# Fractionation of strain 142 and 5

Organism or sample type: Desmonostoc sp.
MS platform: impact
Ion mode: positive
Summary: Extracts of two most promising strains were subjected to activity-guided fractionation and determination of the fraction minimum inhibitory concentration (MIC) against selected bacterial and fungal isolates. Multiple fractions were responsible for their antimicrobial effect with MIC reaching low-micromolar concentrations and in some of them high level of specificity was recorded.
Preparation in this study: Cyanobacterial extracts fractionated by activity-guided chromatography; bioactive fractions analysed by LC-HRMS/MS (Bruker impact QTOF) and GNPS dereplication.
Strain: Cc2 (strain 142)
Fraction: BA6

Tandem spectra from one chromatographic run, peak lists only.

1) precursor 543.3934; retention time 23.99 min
Large (over 20%): 543.3948
Small (up to 5%): 253.1072 209.1175

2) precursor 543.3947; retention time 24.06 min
Large (over 20%): 543.3937
Small (up to 5%): 253.1059 209.1154

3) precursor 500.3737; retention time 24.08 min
Large (over 20%): 500.3714
Medium (5 to 20%): 175.1355 117.0933
Small (up to 5%): 233.1817

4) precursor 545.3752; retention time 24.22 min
Large (over 20%): 545.3728
Small (up to 5%): 543.3789

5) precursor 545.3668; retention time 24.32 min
Large (over 20%): 545.3737
Small (up to 5%): 543.4043 543.3565

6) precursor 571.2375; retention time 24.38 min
Large (over 20%): 571.2386
Medium (5 to 20%): 569.4058 498.2146
Small (up to 5%): 505.3466 101.0594

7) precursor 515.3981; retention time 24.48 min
Large (over 20%): 515.3979
Small (up to 5%): 448.3014 447.3014

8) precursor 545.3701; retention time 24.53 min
Large (over 20%): 545.3729
Small (up to 5%): 543.3997

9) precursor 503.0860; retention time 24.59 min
Large (over 20%): 501.3809 172.1188 116.0539
Medium (5 to 20%): 501.3161 173.1215 117.0572

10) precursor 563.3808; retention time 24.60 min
Large (over 20%): 563.3828
Small (up to 5%): 561.4019 561.3744

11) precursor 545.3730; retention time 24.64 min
Large (over 20%): 545.3738
Small (up to 5%): 543.3596

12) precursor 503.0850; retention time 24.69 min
Large (over 20%): 501.3821 172.1181 116.0539
Medium (5 to 20%): 173.1212

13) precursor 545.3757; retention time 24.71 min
Large (over 20%): 545.3727

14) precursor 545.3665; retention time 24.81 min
Large (over 20%): 545.3735

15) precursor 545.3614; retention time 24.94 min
Large (over 20%): 545.3726
Small (up to 5%): 544.3616

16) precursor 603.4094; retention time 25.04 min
Large (over 20%): 603.4141

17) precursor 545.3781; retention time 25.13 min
Large (over 20%): 545.3725

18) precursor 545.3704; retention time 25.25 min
Large (over 20%): 545.3723

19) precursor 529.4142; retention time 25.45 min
Large (over 20%): 529.4144
Small (up to 5%): 527.4404

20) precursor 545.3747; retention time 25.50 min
Large (over 20%): 545.3741
Small (up to 5%): 543.3979

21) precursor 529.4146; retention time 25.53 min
Large (over 20%): 529.4138
Small (up to 5%): 527.4267 175.1372

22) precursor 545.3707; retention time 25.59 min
Large (over 20%): 545.3721

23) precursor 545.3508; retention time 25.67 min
Large (over 20%): 545.3728

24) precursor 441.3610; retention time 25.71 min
Large (over 20%): 441.3614
Medium (5 to 20%): 439.3457 401.0269 175.1348 172.1181 117.0935

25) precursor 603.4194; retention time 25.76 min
Large (over 20%): 603.4150

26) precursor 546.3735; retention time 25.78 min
Large (over 20%): 546.3760 545.3719

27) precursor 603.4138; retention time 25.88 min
Large (over 20%): 603.4138
Small (up to 5%): 601.3964

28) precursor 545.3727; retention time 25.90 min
Large (over 20%): 545.3723
Small (up to 5%): 544.3619

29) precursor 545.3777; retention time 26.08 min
Large (over 20%): 545.3719

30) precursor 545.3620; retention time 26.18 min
Large (over 20%): 545.3728

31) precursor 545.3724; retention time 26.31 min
Large (over 20%): 545.3729
Small (up to 5%): 543.3948

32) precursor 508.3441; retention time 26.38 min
Large (over 20%): 506.3456 230.0442
Medium (5 to 20%): 508.3466
Small (up to 5%): 505.3375 231.0464

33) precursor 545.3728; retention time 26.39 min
Large (over 20%): 545.3727
Small (up to 5%): 543.3599

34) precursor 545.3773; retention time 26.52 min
Large (over 20%): 545.3724
Small (up to 5%): 543.3557

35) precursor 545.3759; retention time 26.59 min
Large (over 20%): 545.3738
Small (up to 5%): 543.3570

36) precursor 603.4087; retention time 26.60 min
Large (over 20%): 603.4155

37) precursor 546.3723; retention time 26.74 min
Large (over 20%): 546.3751 545.3729

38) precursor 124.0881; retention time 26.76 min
Large (over 20%): 124.0895 122.0972
Medium (5 to 20%): 121.0878 120.0817 107.0733 106.0654

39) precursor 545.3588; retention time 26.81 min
Large (over 20%): 545.3712

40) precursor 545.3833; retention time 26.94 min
Large (over 20%): 543.3559

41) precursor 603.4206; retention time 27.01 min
Large (over 20%): 603.4157

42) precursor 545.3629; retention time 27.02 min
Large (over 20%): 543.3563

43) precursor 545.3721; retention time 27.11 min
Large (over 20%): 545.3725
Small (up to 5%): 543.3462

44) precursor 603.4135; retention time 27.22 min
Large (over 20%): 603.4152

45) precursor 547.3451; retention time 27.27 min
Large (over 20%): 545.3743

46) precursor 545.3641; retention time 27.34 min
Large (over 20%): 543.3508

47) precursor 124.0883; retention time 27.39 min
Large (over 20%): 124.0888 122.0975 107.0740
Medium (5 to 20%): 121.0900 106.0660
Small (up to 5%): 120.0823 108.0779

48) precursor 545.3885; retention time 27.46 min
Large (over 20%): 543.3670

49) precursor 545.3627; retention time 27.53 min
Large (over 20%): 226.9525

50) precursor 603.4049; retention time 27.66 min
Large (over 20%): 603.4153
Small (up to 5%): 603.5352

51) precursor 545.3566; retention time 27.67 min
Large (over 20%): 543.3640

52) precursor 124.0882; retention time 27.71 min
Large (over 20%): 124.0894 122.0979
Medium (5 to 20%): 121.0899 107.0738 106.0656
Small (up to 5%): 108.0758

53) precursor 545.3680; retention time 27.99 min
Large (over 20%): 545.3729
Small (up to 5%): 543.3597

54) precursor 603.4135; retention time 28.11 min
Large (over 20%): 603.4153

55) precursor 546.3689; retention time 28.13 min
Large (over 20%): 546.3763
Small (up to 5%): 226.9527

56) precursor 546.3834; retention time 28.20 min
Large (over 20%): 546.3768
Medium (5 to 20%): 226.9520

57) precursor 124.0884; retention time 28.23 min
Large (over 20%): 124.0889 122.0984
Medium (5 to 20%): 121.0895 107.0717 106.0662
Small (up to 5%): 108.0789

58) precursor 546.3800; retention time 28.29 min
Large (over 20%): 546.3763
Small (up to 5%): 226.9564

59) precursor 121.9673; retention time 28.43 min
Large (over 20%): 120.0824 107.0741 106.0659
Medium (5 to 20%): 108.0773 94.0657

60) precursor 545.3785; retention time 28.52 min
Large (over 20%): 545.3723
Small (up to 5%): 543.3604 226.9520 158.9673

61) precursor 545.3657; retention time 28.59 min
Large (over 20%): 545.3730
Small (up to 5%): 226.9503 158.9688

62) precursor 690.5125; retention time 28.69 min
Large (over 20%): 690.5129
Small (up to 5%): 226.9561

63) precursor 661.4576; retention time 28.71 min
Large (over 20%): 661.4584
Medium (5 to 20%): 226.9550 158.9669
Small (up to 5%): 659.4876 326.8825

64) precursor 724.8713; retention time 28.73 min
Large (over 20%): 724.8710
Medium (5 to 20%): 226.9526

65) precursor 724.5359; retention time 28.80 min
Large (over 20%): 724.5359
Small (up to 5%): 722.7664 722.4982 712.9439 710.6572 701.1844 226.9553

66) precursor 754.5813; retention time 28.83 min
Large (over 20%): 754.5823
Small (up to 5%): 753.0300 742.6998 739.4770 739.2703 738.7768 734.8755 732.4702 226.9537

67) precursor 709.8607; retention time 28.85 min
Large (over 20%): 709.8594
Small (up to 5%): 708.2824 708.0961 707.8104 707.5167 698.6454 698.4498 696.4321 691.4933 691.1937 690.1692 686.8387 686.5032 226.9545

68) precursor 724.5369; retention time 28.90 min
Large (over 20%): 724.5345
Small (up to 5%): 722.9570 722.7808 722.6194 710.6827 710.6412 707.2444 707.0042 703.2827 701.5211 701.2024 700.8514 352.8992 226.9565

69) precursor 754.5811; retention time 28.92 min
Large (over 20%): 754.5811
Medium (5 to 20%): 226.9560
Small (up to 5%): 753.0411 752.7958 752.6790 744.7983 742.4706 742.1237 739.6832 739.4707 738.7700 736.7550 709.8425 362.9275

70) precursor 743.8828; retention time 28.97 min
Large (over 20%): 743.8806
Medium (5 to 20%): 742.3107 742.1322 732.4673 728.0115 724.8612 724.5355 724.2053 720.8611 720.5312 720.1920 226.9558
Small (up to 5%): 725.7670 725.2014

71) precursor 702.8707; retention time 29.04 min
Large (over 20%): 430.9197 362.9313 226.9554
Medium (5 to 20%): 701.1910 294.9425 158.9662
Small (up to 5%): 700.8568 363.9350 227.9587

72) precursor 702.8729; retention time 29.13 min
Large (over 20%): 430.9182 362.9333 226.9552
Medium (5 to 20%): 701.1835 294.9424 227.9583 158.9668
Small (up to 5%): 700.8526 431.9170 363.9335

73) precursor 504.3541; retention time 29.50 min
Large (over 20%): 504.3498 503.3232

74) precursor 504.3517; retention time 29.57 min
Large (over 20%): 504.3505 503.3229

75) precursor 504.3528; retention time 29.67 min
Large (over 20%): 504.3521
Medium (5 to 20%): 446.2797 445.2756 163.0162
